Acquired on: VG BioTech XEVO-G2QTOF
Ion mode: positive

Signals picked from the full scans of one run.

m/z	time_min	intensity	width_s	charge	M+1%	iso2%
233.084	3.49	1.0e3	3	1	22	-
226.145	3.49	7.3e2	4	-	-	-
147.044	3.51	3.9e3	3	1	11	-
377.062	3.51	6.7e2	3	-	-	-
339.108	3.52	1.5e3	3	-	-	-
235.181	3.53	3.7e4	4	1	17	1
337.093	3.57	4.8e2	3	-	-	-
130.968	3.57	4.5e2	3	-	-	-
130.966	3.59	5.8e2	6	-	-	-
224.165	3.64	6.3e2	3	-	-	-
186.958	3.65	4.6e2	1	-	-	-
210.149	3.68	1.5e3	3	1	13	-
337.142	3.68	5.6e2	3	-	-	-
934.236	3.69	1.3e3	1	1	36	-
177.055	3.70	1.2e3	4	-	-	-
219.149	3.71	7.6e2	3	-	-	-
932.241	3.72	8.3e3	5	1	62	-
935.251	3.73	5.4e2	6	-	-	-
916.244	3.74	5.3e3	5	1	41	15
280.119	3.75	9.3e2	5	-	-	-
280.121	3.76	1.1e3	8	-	-	-
224.164	3.80	8.6e3	4	1	13	-
147.044	3.80	4.9e3	4	-	-	-
339.107	3.81	7.2e2	5	-	-	-
934.288	3.81	5.3e2	3	-	-	-
650.226	3.84	1.3e3	3	1	36	15
207.137	3.85	4.8e2	2	-	-	-
225.149	3.85	7.4e2	2	1	11	-
110.020	3.86	6.0e2	5	-	-	-
648.214	3.87	1.1e3	3	1	33	-
225.146	3.87	7.0e2	4	-	-	-
111.020	3.87	4.5e2	14	-	-	-
611.161	3.91	9.0e3	4	1	31	6
303.050	3.91	2.7e3	4	1	21	-
177.056	3.91	5.0e2	3	-	-	-
627.175	3.94	2.3e3	4	1	24	6
465.102	3.94	2.0e3	4	1	21	-
947.264	3.94	5.6e2	7	-	-	-
363.144	3.96	4.6e2	2	-	-	-
947.282	3.97	5.9e2	6	-	-	-
611.151	3.98	4.2e2	1	-	-	-
611.172	3.99	6.6e2	1	-	-	-
948.277	3.99	4.4e2	1	-	-	-
581.154	4.01	1.0e3	3	-	-	-
836.301	4.01	8.2e2	2	-	-	-
158.961	4.04	1.2e3	24	-	-	-
130.967	4.04	4.2e2	11	-	-	-
182.190	4.05	6.2e2	3	1	16	-
303.051	4.07	4.0e4	4	1	16	1
465.104	4.07	3.0e4	4	1	22	3
301.036	4.08	6.9e2	5	-	-	-
503.060	4.08	6.3e2	6	1	9	-
272.543	4.08	4.7e2	3	-	-	-
519.020	4.08	4.1e2	4	-	-	-
449.108	4.13	6.7e4	5	1	24	-
287.055	4.13	2.7e3	4	-	-	-
448.100	4.14	4.2e2	3	-	-	-
595.176	4.19	5.5e2	3	-	-	-
834.277	4.20	9.2e2	1	-	-	-
595.165	4.20	7.9e2	3	-	-	-
834.297	4.21	6.0e2	4	-	-	-
551.104	4.25	2.8e3	4	1	23	9
303.057	4.25	4.3e2	6	-	-	-
888.533	4.26	1.7e3	2	-	-	-
596.414	4.26	6.4e2	6	-	-	-
434.364	4.27	1.0e3	4	-	-	-
596.429	4.27	7.3e2	4	1	27	-
209.153	4.29	2.3e3	3	1	14	-
371.200	4.29	5.4e2	4	-	-	-
627.177	4.30	7.4e3	4	1	27	5
609.166	4.30	5.1e3	4	1	20	10
610.162	4.30	1.2e3	5	-	-	-
501.212	4.30	4.1e2	4	-	-	-
529.204	4.31	1.1e3	5	1	41	-
236.142	4.32	4.1e2	3	-	-	-
195.101	4.35	5.6e2	5	-	-	-
191.143	4.36	2.1e3	4	-	-	-
133.101	4.36	8.8e2	5	-	-	-
287.055	4.36	6.8e2	6	-	-	-
192.143	4.36	4.3e2	4	-	-	-
758.469	4.37	8.7e3	4	1	35	11
434.363	4.37	7.8e3	4	1	27	-
317.066	4.43	1.1e3	2	1	17	-
745.143	4.43	5.1e2	3	-	-	-
834.274	4.45	5.9e3	5	1	43	16
755.425	4.46	1.1e3	7	1	56	-
609.165	4.46	5.0e2	4	-	-	-
917.472	4.47	1.5e4	4	1	49	16
593.368	4.47	1.3e4	4	1	33	-
755.415	4.47	1.2e3	6	1	48	-
433.111	4.48	4.1e3	4	-	-	-
648.210	4.49	3.1e3	6	-	-	-
742.473	4.49	1.0e3	5	1	64	-
630.198	4.49	1.0e3	5	1	55	-
650.212	4.49	5.1e2	5	-	-	-
191.142	4.53	2.6e3	6	1	11	-
636.251	4.53	1.5e3	5	1	23	-
409.164	4.53	1.4e3	5	-	-	-
133.101	4.53	1.1e3	5	-	-	-
416.265	4.53	8.0e2	7	-	-	-
595.386	4.55	2.0e4	5	1	37	7
921.500	4.55	4.0e3	7	-	-	-
757.437	4.55	2.0e3	5	1	42	-
487.212	4.55	4.4e2	7	-	-	-
463.125	4.58	2.4e3	4	1	9	-
678.241	4.58	5.3e2	3	1	32	-
159.064	4.61	4.2e2	4	-	-	-
777.254	4.64	1.0e3	4	1	54	-
648.213	4.67	3.4e3	3	1	27	20
632.218	4.67	3.2e3	4	-	-	-
630.203	4.67	1.6e3	4	1	39	-
449.105	4.68	1.0e3	4	1	20	-
572.267	4.68	6.0e2	3	1	29	18
449.110	4.69	1.0e3	4	-	-	-
110.020	4.70	5.6e2	3	-	-	-
111.020	4.70	6.7e2	7	-	-	-
836.282	4.70	6.4e2	1	-	-	-
662.244	4.70	5.8e2	2	-	-	-
834.279	4.71	1.6e3	3	-	-	-
565.209	4.72	4.6e2	4	-	-	-
835.286	4.73	9.1e2	4	-	-	-
630.190	4.73	4.7e2	4	-	-	-
818.280	4.73	1.2e3	2	-	-	-
630.200	4.75	8.1e2	2	-	-	-
818.283	4.78	5.3e3	4	1	42	13
611.180	4.78	4.5e2	4	-	-	-
648.213	4.78	5.7e3	4	1	38	11
834.276	4.83	3.1e3	5	1	45	-
761.257	4.83	1.2e3	4	1	42	16
836.290	4.85	4.9e2	2	1	29	-
777.252	4.88	8.9e2	4	1	25	-
592.294	4.88	6.3e2	3	1	33	-
648.214	4.88	3.1e3	3	1	35	-
553.253	4.88	4.3e2	4	-	-	-
553.246	4.88	5.7e2	4	1	41	-
432.348	4.90	2.2e3	3	1	22	-
756.453	4.90	1.9e3	3	1	28	12
650.196	4.91	4.6e2	5	-	-	-
739.426	4.91	4.3e2	4	-	-	-
609.164	4.92	1.5e3	3	1	29	11
511.198	4.92	1.5e3	3	1	41	-
579.399	4.95	5.2e2	5	-	-	-
834.270	4.95	4.7e2	4	-	-	-
741.441	4.98	2.9e3	4	1	32	-
620.252	4.98	2.1e3	4	1	25	-
579.389	4.98	1.4e3	4	-	-	-
1035.550	4.99	8.9e2	5	-	-	-
609.164	5.00	4.3e2	2	-	-	-
111.020	5.01	6.8e2	12	-	-	-
577.371	5.01	7.0e2	1	1	39	-
627.178	5.02	5.2e2	4	1	47	22
901.458	5.02	5.0e2	1	-	-	-
901.482	5.02	1.3e3	3	1	45	-
130.966	5.02	4.3e2	19	-	-	-
903.495	5.05	4.1e3	3	1	46	13
579.388	5.05	2.6e3	4	1	26	9
741.445	5.06	1.4e3	3	1	45	-
580.383	5.06	7.6e2	3	-	-	-
604.254	5.06	4.8e2	3	-	-	-
592.294	5.07	5.4e3	3	-	-	-
415.316	5.07	5.8e2	5	-	-	-
527.192	5.09	3.5e3	7	-	-	-
625.159	5.09	2.8e3	4	-	-	-
749.301	5.09	7.0e2	8	-	-	-
595.186	5.10	1.7e3	5	-	-	-
497.217	5.10	1.5e3	5	-	-	-
633.225	5.10	8.1e2	7	-	-	-
613.195	5.14	3.9e3	6	1	16	-
633.215	5.14	7.3e2	6	-	-	-
491.169	5.16	8.3e3	8	1	28	-
648.175	5.16	4.6e3	7	1	27	-
481.185	5.16	4.1e3	9	-	-	-
589.138	5.16	2.4e3	7	-	-	-
1017.355	5.16	2.3e3	4	-	-	-
361.091	5.16	2.1e3	5	-	-	-
563.197	5.16	1.1e3	11	1	47	-
567.217	5.18	1.4e3	7	1	38	-
563.183	5.18	1.1e3	5	-	-	-
1115.331	5.18	6.9e2	4	1	43	55
492.164	5.20	7.5e2	11	-	-	-
611.179	5.22	1.7e3	7	1	20	-
509.180	5.27	3.1e4	12	1	30	6
607.149	5.27	1.1e4	13	1	29	-
762.261	5.27	8.5e2	4	1	25	-
1018.365	5.27	6.4e2	6	-	-	-
818.282	5.29	1.3e3	5	1	43	-
591.154	5.33	2.0e4	6	1	29	-
609.165	5.33	7.0e3	6	1	31	-
1137.363	5.33	1.3e3	4	1	62	-
465.191	5.33	1.2e3	4	1	19	-
511.197	5.35	6.3e3	5	-	-	-
493.186	5.35	3.1e3	5	-	-	-
483.202	5.35	2.0e3	6	-	-	-
579.189	5.42	5.2e2	5	1	25	-
567.209	5.42	6.8e2	3	-	-	-
565.210	5.44	6.1e3	5	1	32	9
509.181	5.47	3.3e3	6	1	33	9
569.243	5.48	2.7e3	6	1	39	6
639.193	5.48	1.5e3	5	-	-	-
551.229	5.48	1.4e3	3	-	-	-
